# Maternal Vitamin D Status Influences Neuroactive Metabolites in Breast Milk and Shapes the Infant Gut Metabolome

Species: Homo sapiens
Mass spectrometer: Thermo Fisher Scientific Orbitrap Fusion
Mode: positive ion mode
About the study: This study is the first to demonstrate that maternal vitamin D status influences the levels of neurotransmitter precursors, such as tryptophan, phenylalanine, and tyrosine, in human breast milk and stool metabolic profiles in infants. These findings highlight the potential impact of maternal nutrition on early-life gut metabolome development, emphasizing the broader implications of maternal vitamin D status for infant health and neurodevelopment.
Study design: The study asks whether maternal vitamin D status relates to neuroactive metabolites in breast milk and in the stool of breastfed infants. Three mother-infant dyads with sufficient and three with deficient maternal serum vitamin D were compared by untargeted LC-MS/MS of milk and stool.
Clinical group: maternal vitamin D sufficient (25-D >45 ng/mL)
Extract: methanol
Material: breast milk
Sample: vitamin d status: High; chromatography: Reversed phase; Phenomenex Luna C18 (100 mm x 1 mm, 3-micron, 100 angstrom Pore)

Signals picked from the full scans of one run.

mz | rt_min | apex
471.2397 | 35.91 | 1.3e4
408.7869 | 35.91 | 1.3e4
371.3351 | 35.92 | 4.3e4
287.8888 | 35.92 | 2.0e4
217.9565 | 35.92 | 1.5e4
110.5218 | 35.93 | 2.5e4
254.9492 | 35.95 | 1.5e4
276.8966 | 35.96 | 3.0e4
186.9510 | 35.96 | 1.6e4
284.2067 | 35.97 | 1.2e4
159.9618 | 35.97 | 6.0e4
170.9807 | 35.97 | 4.1e4
127.9668 | 35.97 | 3.5e4
188.9604 | 35.97 | 3.0e4
139.9633 | 35.99 | 2.5e4
369.3192 | 35.99 | 1.4e4
174.9766 | 36.00 | 2.0e4
110.5218 | 36.00 | 1.7e4
516.2374 | 36.01 | 8.3e4
371.2649 | 36.01 | 2.0e4
371.3287 | 36.01 | 9.5e4
494.8111 | 36.02 | 3.8e4
109.9787 | 36.03 | 1.8e4
141.9833 | 36.04 | 9.8e4
148.9770 | 36.04 | 8.0e4
244.9981 | 36.04 | 1.5e4
186.9510 | 36.04 | 1.8e4
369.3192 | 36.04 | 1.2e4
158.9573 | 36.05 | 1.8e4
200.9913 | 36.05 | 1.4e4
160.9656 | 36.07 | 1.8e4
158.9580 | 36.07 | 1.5e4
187.9567 | 36.07 | 6.6e4
110.5218 | 36.07 | 1.8e4
163.9403 | 36.08 | 5.2e4
329.4549 | 36.08 | 1.3e4
130.4920 | 36.09 | 3.1e4
371.2669 | 36.09 | 1.5e4
171.9930 | 36.10 | 9.5e4
217.9566 | 36.10 | 2.0e4
186.9513 | 36.10 | 1.7e4
299.9125 | 36.11 | 1.7e4
371.4000 | 36.11 | 1.4e4
296.8597 | 36.11 | 1.3e4
147.0652 | 36.13 | 1.2e5
488.2425 | 36.13 | 3.2e4
371.2801 | 36.13 | 1.2e4
372.3037 | 36.14 | 1.9e4
141.9833 | 36.15 | 9.0e4
217.9566 | 36.16 | 1.9e4
301.8882 | 36.16 | 1.2e4
232.9801 | 36.17 | 4.1e4
145.9296 | 36.17 | 2.5e4
371.3640 | 36.17 | 1.7e4
170.9778 | 36.18 | 2.3e4
371.2631 | 36.18 | 2.3e4
371.2265 | 36.19 | 1.4e4
138.9909 | 36.22 | 1.7e4
158.9662 | 36.22 | 1.6e4
217.9566 | 36.22 | 1.7e4
191.9716 | 36.22 | 1.4e4
186.9513 | 36.23 | 1.8e4
158.9574 | 36.23 | 1.8e4
371.3640 | 36.24 | 1.5e4
158.9575 | 36.25 | 2.1e4
371.2276 | 36.25 | 1.4e4
130.9665 | 36.27 | 1.1e5
236.9386 | 36.28 | 6.5e4
110.5218 | 36.28 | 2.0e4
144.9660 | 36.28 | 1.6e4
186.9515 | 36.28 | 1.4e4
371.3291 | 36.30 | 9.4e4
217.9566 | 36.30 | 1.6e4
371.3683 | 36.30 | 1.6e4
167.9771 | 36.30 | 1.3e4
242.9824 | 36.31 | 2.7e4
186.9511 | 36.33 | 1.7e4
200.9912 | 36.34 | 1.4e4
371.3520 | 36.35 | 1.2e4
110.5218 | 36.36 | 1.6e4
294.8627 | 36.37 | 4.5e4
371.2956 | 36.37 | 3.6e4
371.3644 | 36.37 | 2.5e4
371.3289 | 36.38 | 1.0e5
186.9611 | 36.38 | 2.1e4
141.9833 | 36.39 | 6.8e4
372.3036 | 36.42 | 2.2e4
156.9907 | 36.44 | 1.1e5
200.9909 | 36.44 | 1.2e4
371.4008 | 36.46 | 1.7e4
115.9641 | 36.49 | 1.2e5
217.9566 | 36.49 | 1.8e4
601.4852 | 36.50 | 1.2e4
372.3321 | 36.50 | 1.9e4
371.3515 | 36.51 | 1.2e4
192.9222 | 36.52 | 1.3e4
162.9982 | 36.54 | 1.2e4
217.9565 | 36.55 | 1.6e4
371.2989 | 36.56 | 7.5e4
371.3402 | 36.56 | 1.7e4
